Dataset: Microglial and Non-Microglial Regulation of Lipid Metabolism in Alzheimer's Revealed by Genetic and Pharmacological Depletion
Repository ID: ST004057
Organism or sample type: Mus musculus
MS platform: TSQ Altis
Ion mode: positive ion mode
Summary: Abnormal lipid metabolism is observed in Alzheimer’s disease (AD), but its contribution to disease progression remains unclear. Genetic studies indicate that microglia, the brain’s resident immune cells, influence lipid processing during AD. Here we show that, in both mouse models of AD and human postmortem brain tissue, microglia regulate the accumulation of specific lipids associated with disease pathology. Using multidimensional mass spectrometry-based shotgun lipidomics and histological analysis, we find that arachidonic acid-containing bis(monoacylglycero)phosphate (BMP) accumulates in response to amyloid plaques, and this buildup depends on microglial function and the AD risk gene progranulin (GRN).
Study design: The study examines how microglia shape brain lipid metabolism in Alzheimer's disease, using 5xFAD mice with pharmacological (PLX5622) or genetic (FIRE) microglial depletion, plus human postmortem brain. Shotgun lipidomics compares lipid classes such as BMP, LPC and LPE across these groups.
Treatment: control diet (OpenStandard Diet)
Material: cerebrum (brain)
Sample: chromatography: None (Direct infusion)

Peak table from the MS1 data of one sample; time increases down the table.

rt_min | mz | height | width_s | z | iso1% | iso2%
5.30 | 975.6 | 1.7e5 | 8 | - | - | -
5.30 | 958.4 | 1.5e5 | 6 | - | - | -
5.30 | 678.0 | 1.4e5 | 6 | - | - | -
5.30 | 927.2 | 1.2e5 | 8 | - | - | -
5.32 | 949.2 | 1.5e5 | 14 | 1 | 76 | -
5.32 | 607.7 | 1.1e5 | 5 | - | - | -
5.33 | 940.0 | 1.7e5 | 6 | - | - | -
5.33 | 959.1 | 1.5e5 | 5 | - | - | -
5.33 | 946.4 | 1.4e5 | 6 | - | - | -
5.33 | 726.1 | 1.4e5 | 11 | - | - | -
5.34 | 997.2 | 1.5e5 | 9 | - | - | -
5.36 | 932.2 | 1.6e5 | 7 | - | - | -
5.36 | 951.3 | 1.5e5 | 14 | - | - | -
5.37 | 648.9 | 1.7e5 | 6 | - | - | -
5.40 | 993.4 | 1.7e5 | 6 | 1 | 94 | -
5.40 | 990.3 | 1.4e5 | 10 | - | - | -
5.41 | 966.7 | 1.7e5 | 22 | - | - | -
5.41 | 865.2 | 1.6e5 | 7 | - | - | -
5.41 | 866.1 | 1.5e5 | 22 | - | - | -
5.42 | 979.2 | 1.7e5 | 7 | - | - | -
5.42 | 637.0 | 1.6e5 | 12 | - | - | -
5.42 | 846.0 | 1.6e5 | 5 | - | - | -
5.42 | 931.4 | 1.5e5 | 12 | - | - | -
5.44 | 956.2 | 1.7e5 | 12 | - | - | -
5.44 | 995.9 | 1.6e5 | 14 | - | - | -
5.44 | 704.9 | 1.6e5 | 19 | - | - | -
5.44 | 974.9 | 1.6e5 | 10 | - | - | -
5.44 | 995.0 | 1.5e5 | 13 | - | - | -
5.45 | 908.1 | 1.6e5 | 10 | - | - | -
5.45 | 895.2 | 1.5e5 | 8 | - | - | -
5.45 | 968.9 | 1.5e5 | 7 | - | - | -
5.45 | 998.1 | 1.2e5 | 6 | - | - | -
5.46 | 717.2 | 1.7e5 | 10 | - | - | -
5.46 | 936.5 | 1.6e5 | 23 | - | - | -
5.48 | 955.0 | 1.7e5 | 16 | - | - | -
5.48 | 929.5 | 1.7e5 | 18 | - | - | -
5.49 | 955.6 | 1.7e5 | 9 | - | - | -
5.49 | 913.3 | 1.7e5 | 5 | - | - | -
5.49 | 666.8 | 1.6e5 | 13 | - | - | -
5.49 | 923.0 | 1.6e5 | 22 | - | - | -
